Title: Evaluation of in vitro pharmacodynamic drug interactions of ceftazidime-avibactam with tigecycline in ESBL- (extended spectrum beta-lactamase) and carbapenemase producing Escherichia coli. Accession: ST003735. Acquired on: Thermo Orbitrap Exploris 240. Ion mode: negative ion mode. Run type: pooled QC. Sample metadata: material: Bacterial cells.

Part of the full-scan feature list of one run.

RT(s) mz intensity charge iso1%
3 61.9884 1.8e6 - -
5 90.0099 3.9e5 - -
6 136.8633 3.3e5 - -
6 148.0631 1.1e5 - -
10 136.8634 3.7e5 - -
14 247.8432 1.3e5 - -
15 136.8634 3.6e5 - -
16 61.9884 1.9e6 - -
16 90.0099 4.5e5 - -
19 107.0381 2.0e5 - -
21 106.0434 1.4e5 - -
21 146.0555 1.2e5 - -
25 136.8634 3.8e5 - -
25 121.0296 1.1e5 - -
26 109.0408 2.0e6 - -
26 91.0303 1.7e6 - -
26 107.0364 1.3e6 - -
26 145.0522 1.2e6 - -
26 124.0518 1.1e6 1 6
26 132.0569 1.0e6 - -
26 92.0255 9.1e5 - -
26 130.0412 7.8e5 1 9
26 120.0569 6.9e5 - -
26 133.0521 6.9e5 1 7
26 118.0412 6.3e5 - -
26 131.0365 6.1e5 - -
26 105.0460 5.3e5 - -
26 65.9986 4.7e5 - -
26 147.0678 4.6e5 1 9
26 136.0518 4.5e5 - -
26 90.0099 4.5e5 - -
26 148.0519 4.3e5 1 9
26 134.0362 4.0e5 - -
26 66.0099 3.9e5 - -
26 110.0361 3.7e5 - -
26 150.0675 3.7e5 - -
26 138.0675 3.6e5 - -
26 122.0362 3.5e5 - -
26 144.0569 3.4e5 - -
26 96.0568 3.0e5 - -
26 107.0252 2.9e5 - -
26 104.0256 2.8e5 - -
26 116.0256 2.8e5 - -
26 108.0568 2.6e5 - -
26 108.0205 2.2e5 - -
26 146.0726 2.1e5 - -
26 107.0381 2.0e5 - -
26 134.0600 1.3e5 - -
26 117.0208 1.3e5 - -
26 142.0412 1.1e5 - -
28 61.0182 2.0e6 - -
28 136.8633 3.1e5 - -
34 114.9364 7.7e5 - -
35 66.0098 4.9e5 - -
35 154.9427 4.1e5 - -
35 156.9409 2.0e5 - -
36 61.0182 1.9e6 - -
38 109.0409 2.1e6 - -
38 145.0522 1.4e6 - -
38 107.0365 1.2e6 - -
38 124.0518 1.1e6 - -
38 107.0446 1.1e6 - -
38 114.9365 1.0e6 - -
38 130.0413 1.0e6 - -
38 131.0366 7.9e5 - -
38 105.0460 5.8e5 - -
38 116.9347 4.9e5 - -
38 110.0361 3.9e5 - -
38 116.0256 3.6e5 - -
38 104.0256 3.5e5 - -
38 96.0569 3.3e5 - -
38 254.8392 2.0e5 - -
38 142.0413 1.5e5 - -
38 135.0566 1.4e5 - -
38 106.0562 1.2e5 - -
38 133.0409 1.1e5 - -
38 60.0174 2.3e6 - -
38 252.8412 2.0e5 - -
39 61.9884 2.0e6 - -
39 136.8634 5.2e5 - -
40 198.0788 6.1e5 - -
40 213.0896 5.3e5 - -
40 225.0897 4.1e5 - -
40 200.0944 3.6e5 - -
40 185.0834 3.5e5 - -
40 184.0631 3.3e5 - -
40 211.0740 1.9e5 - -
40 310.7335 1.9e5 - -
40 232.7641 5.7e5 - -
40 234.7617 3.9e5 - -
40 266.1162 1.7e5 - -
40 726.5592 1.6e5 - -
40 223.0741 1.5e5 - -
41 165.0411 1.8e6 - -
41 313.0788 1.4e6 - -
41 623.5734 1.3e6 1 43
41 567.5110 1.1e6 1 35
41 136.8633 8.2e5 - -
41 489.2782 7.1e5 - -
41 581.5268 6.5e5 1 44
41 697.5564 6.3e5 1 63
41 727.5663 5.0e5 1 55
41 230.7665 4.9e5 - -
41 147.0679 4.6e5 - -
41 539.4797 4.1e5 - -
41 435.4213 3.7e5 - -
41 683.5409 3.6e5 1 51
41 625.5050 3.4e5 - -
41 134.0726 3.2e5 - -
41 412.3804 3.0e5 - -
41 701.5301 2.7e5 1 56
41 609.5581 2.6e5 - -
41 236.1057 2.4e5 - -
41 91.0222 2.3e5 - -
41 513.4893 2.2e5 - -
41 609.5216 2.2e5 - -
41 598.5158 2.0e5 - -
41 485.0694 1.8e5 - -
41 384.3490 1.7e5 - -
41 571.4973 1.7e5 - -
41 519.5148 1.6e5 - -
41 651.5205 1.5e5 - -
41 292.8725 1.3e5 - -
41 653.5352 1.3e5 - -
41 451.4526 2.3e6 1 33
41 425.3069 2.1e6 1 34
41 493.4994 1.7e6 1 31
41 449.4370 1.4e6 1 34
41 491.4837 1.2e6 1 38
41 535.5463 1.1e6 1 44
41 275.0115 1.0e6 - -
41 134.8663 9.2e5 - -
41 310.2755 8.1e5 - -
41 366.3384 8.0e5 1 17
41 533.5305 6.9e5 1 35
41 443.2481 5.9e5 - -
41 277.0095 5.8e5 - -
41 428.3752 5.6e5 1 35
41 577.5933 5.5e5 1 48
41 173.0835 5.1e5 - -
41 122.0362 4.8e5 - -
41 549.5618 4.8e5 1 43
41 393.3747 4.4e5 - -
41 150.0675 4.2e5 - -
41 575.5776 3.3e5 - -
41 471.4422 3.2e5 - -
41 144.0569 3.1e5 - -
41 212.0944 3.0e5 - -
41 437.4369 2.8e5 - -
41 351.2334 2.7e5 - -
41 443.4109 2.6e5 - -
41 237.0896 2.6e5 - -
41 205.0734 2.4e5 - -
41 252.1006 2.4e5 - -
41 239.1053 2.4e5 - -
41 188.0944 2.3e5 - -
41 429.3955 2.3e5 - -
41 233.9849 2.2e5 - -
41 527.4683 2.1e5 - -
41 463.4526 2.1e5 - -
41 107.0382 2.0e5 - -
41 553.4955 2.0e5 - -
41 617.6245 2.0e5 - -
41 555.5357 1.9e5 - -
41 352.3230 1.8e5 - -
41 477.4682 1.7e5 - -
41 397.2393 1.5e5 - -
41 441.3955 1.4e5 - -
42 381.3745 2.3e6 1 31
42 157.1236 1.8e6 - -
42 423.4214 1.5e6 1 29
42 465.4681 1.2e6 1 45
42 353.3430 9.1e5 1 26
42 507.5150 7.7e5 1 30
42 351.3273 7.6e5 - -
42 194.9060 6.2e5 - -
42 412.3440 4.3e5 - -
42 619.6399 3.6e5 1 54
42 359.3173 3.4e5 - -
42 396.3490 3.3e5 - -
42 591.6088 3.3e5 1 52
42 314.0781 3.2e5 - -
42 443.3748 3.0e5 - -
42 386.3282 2.9e5 - -
42 442.3906 2.8e5 - -
42 414.3598 2.5e5 - -
42 437.2412 2.3e5 - -
42 471.3121 2.3e5 - -
42 527.3384 2.3e5 - -
42 313.2864 2.0e5 - -
42 576.5802 2.0e5 - -
42 641.0908 1.9e5 - -
42 471.4061 1.9e5 - -
42 549.5256 1.5e5 - -
43 250.1451 2.2e6 1 19
43 134.8650 1.6e6 - -
43 419.2304 1.2e6 1 25
43 455.3172 1.0e6 - -
43 233.1912 9.6e5 - -
43 396.2188 7.8e5 1 27
43 403.2356 6.8e5 - -
43 453.3955 6.5e5 - -
43 317.1397 6.4e5 - -
43 372.3127 5.1e5 - -
43 395.3900 5.0e5 1 33
43 423.3851 4.5e5 - -
43 415.3072 4.3e5 - -
43 408.2066 4.3e5 - -
43 428.3387 4.1e5 - -
43 379.3589 3.9e5 - -
43 465.4316 3.1e5 - -
43 359.2810 3.1e5 - -
43 529.3175 3.0e5 - -
43 296.2597 2.9e5 - -
43 357.3017 2.9e5 - -
43 297.0475 2.7e5 - -
43 410.3279 2.4e5 - -
43 370.2969 2.3e5 - -
43 569.5158 2.1e5 - -
43 219.1757 1.8e5 - -
43 633.6555 1.4e5 - -
43 417.3230 1.2e6 1 16
43 389.2917 7.7e5 - -
43 349.2424 6.4e5 - -
43 481.3328 6.2e5 - -
43 408.2149 5.2e5 - -
43 320.1619 4.7e5 - -
43 262.1814 3.2e5 - -
43 507.4785 2.5e5 - -
43 623.5985 2.5e5 - -
43 399.3487 2.2e5 - -
43 294.8704 2.1e5 - -
44 221.1549 1.9e6 1 22
44 337.3116 1.6e6 1 23
44 321.2108 1.6e6 - -
44 402.2327 9.1e5 - -
44 714.4520 8.8e5 - -
44 298.1661 5.7e5 - -
44 417.2510 5.4e5 - -
44 406.2354 5.4e5 - -
44 489.3247 5.0e5 - -
44 430.2639 5.0e5 - -
44 388.2249 4.9e5 - -
44 317.2700 4.7e5 - -
44 361.1878 4.6e5 - -
44 247.1705 3.6e5 - -
44 194.0824 3.2e5 - -
44 404.2201 2.9e5 - -
44 387.2759 2.8e5 - -
44 235.1343 2.4e5 - -
44 361.2598 2.2e5 - -
45 223.0286 2.0e6 - -
45 379.2528 1.8e6 1 24
45 171.8322 1.8e6 - -
45 658.5164 1.7e6 1 51
45 353.2161 1.6e6 1 19
45 309.2802 1.5e6 1 22
45 381.2324 1.4e6 1 21
45 167.1443 9.7e5 - -
45 700.4362 9.6e5 1 53
45 381.3381 8.5e5 - -
45 240.0594 7.9e5 - -
45 567.5360 7.9e5 - -
45 254.1400 7.3e5 - -
45 425.2585 6.5e5 - -
45 377.2371 6.2e5 - -
45 246.1502 6.0e5 - -
45 225.1497 5.7e5 - -
45 686.4209 5.7e5 - -
45 224.0281 4.9e5 - -
45 322.1662 4.2e5 - -
45 295.1666 4.1e5 - -
45 63.8085 4.0e5 - -
45 469.2842 3.7e5 - -
45 435.3155 3.3e5 - -
45 395.3540 3.2e5 - -
45 353.2008 2.2e6 1 19
45 116.9073 2.2e6 - -
45 351.2214 1.3e6 1 27
45 410.2223 1.2e6 - -
45 301.2174 1.0e6 - -
45 134.8948 1.0e6 - -
45 249.1498 9.5e5 - -
45 353.3067 9.4e5 - -
45 397.2272 8.7e5 - -
45 191.1079 8.3e5 - -
45 329.2701 6.2e5 - -
45 461.2943 5.9e5 - -
45 349.2057 5.9e5 - -
45 70.8167 5.7e5 - -
45 565.5200 5.4e5 - -
45 314.1614 4.5e5 - -
45 136.8919 3.6e5 - -
45 345.2287 3.3e5 - -
46 509.4575 7.6e5 - -
46 537.4892 7.5e5 - -
46 403.2496 7.3e5 - -
46 640.3997 7.0e5 - -
46 656.5007 6.2e5 - -
46 301.2386 6.2e5 - -
46 568.5394 4.9e5 - -
46 183.0110 4.8e5 - -
46 177.0923 4.3e5 - -
46 375.2759 3.5e5 - -
46 373.2603 3.3e5 - -
46 680.4652 3.2e5 - -
46 154.0637 3.1e5 - -
46 352.2135 3.1e5 - -
46 389.2553 3.0e5 - -
46 393.2684 3.0e5 - -
46 315.2544 2.9e5 - -
46 365.2373 2.7e5 - -
46 333.2649 2.7e5 - -
46 487.3100 2.3e5 - -
46 70.3128 2.2e5 - -
46 630.4846 1.9e6 1 42
46 539.5047 1.4e6 1 52
46 511.4733 1.1e6 1 49
46 347.2080 5.4e5 - -
46 199.1341 3.8e5 - -
46 595.5674 3.8e5 - -
46 137.0246 3.7e5 - -
46 359.2081 2.6e5 - -
46 373.1875 2.4e5 - -
46 355.2857 2.3e5 - -
47 301.1660 7.4e5 - -
47 120.9013 7.3e5 - -
47 355.3222 6.3e5 - -
47 337.1847 6.1e5 - -
47 441.2531 5.7e5 - -
47 233.0821 4.9e5 - -
47 195.0776 4.7e5 - -
47 227.7936 4.2e5 - -
47 341.3064 4.2e5 - -
47 628.4693 4.0e5 - -
47 652.4360 3.5e5 - -
47 179.1079 3.4e5 - -
47 299.2016 3.1e5 - -
47 79.9561 2.7e5 - -
48 323.1688 8.7e5 - -
48 283.1553 6.7e5 - -
48 275.2230 5.0e5 - -
48 283.1104 4.2e5 - -
48 180.9570 3.9e5 - -
48 283.1374 3.1e5 - -
48 361.2238 2.7e5 - -
48 201.0139 1.1e6 - -
48 169.0872 6.1e5 - -
48 309.1532 5.9e5 - -
48 787.5488 5.7e5 - -
48 251.2018 4.7e5 - -
48 312.7312 4.6e5 - -
48 771.5178 3.7e5 - -
48 249.1861 3.3e5 - -
48 313.2751 2.8e5 - -
48 343.2131 2.5e5 - -
49 759.5175 1.7e6 1 46
49 79.9438 9.3e5 - -
49 731.4861 8.2e5 - -
49 295.2280 8.0e5 - -
49 707.4863 6.8e5 1 46
49 83.0584 6.2e5 - -
49 283.2281 5.6e5 - -
49 789.5273 4.3e5 - -
49 82.8345 4.1e5 - -
49 679.4547 3.5e5 - -
49 303.1814 3.5e5 - -
49 310.7334 3.0e5 - -
49 405.2137 2.9e5 - -
49 243.1240 2.3e5 - -
49 85.9488 2.1e5 - -
49 267.1603 1.7e5 - -
50 299.2593 2.0e6 1 21
50 211.1705 1.1e6 - -
50 705.4708 9.2e5 1 59
50 665.4398 9.0e5 1 33
50 722.5057 7.2e5 - -
50 735.4820 6.0e5 1 36
50 295.1374 5.9e5 - -
50 223.1342 5.5e5 - -
50 313.2388 4.8e5 - -
50 314.7290 4.2e5 - -
50 761.4986 4.0e5 - -
50 743.4862 3.9e5 - -
50 317.1972 3.6e5 - -
50 325.1483 3.3e5 - -
50 663.4239 3.1e5 - -
50 321.1743 3.1e5 - -
50 285.1345 2.9e5 - -
50 421.2451 2.7e5 - -
50 325.2386 2.6e5 - -
50 83.1699 2.5e5 - -
50 255.1968 2.0e6 1 20
50 271.2280 1.8e6 1 11
50 155.0716 1.7e6 - -
50 195.1392 1.4e6 1 13
50 183.1392 1.0e6 - -
50 257.1396 6.6e5 - -
50 763.5123 6.5e5 1 76
50 247.1917 5.3e5 - -
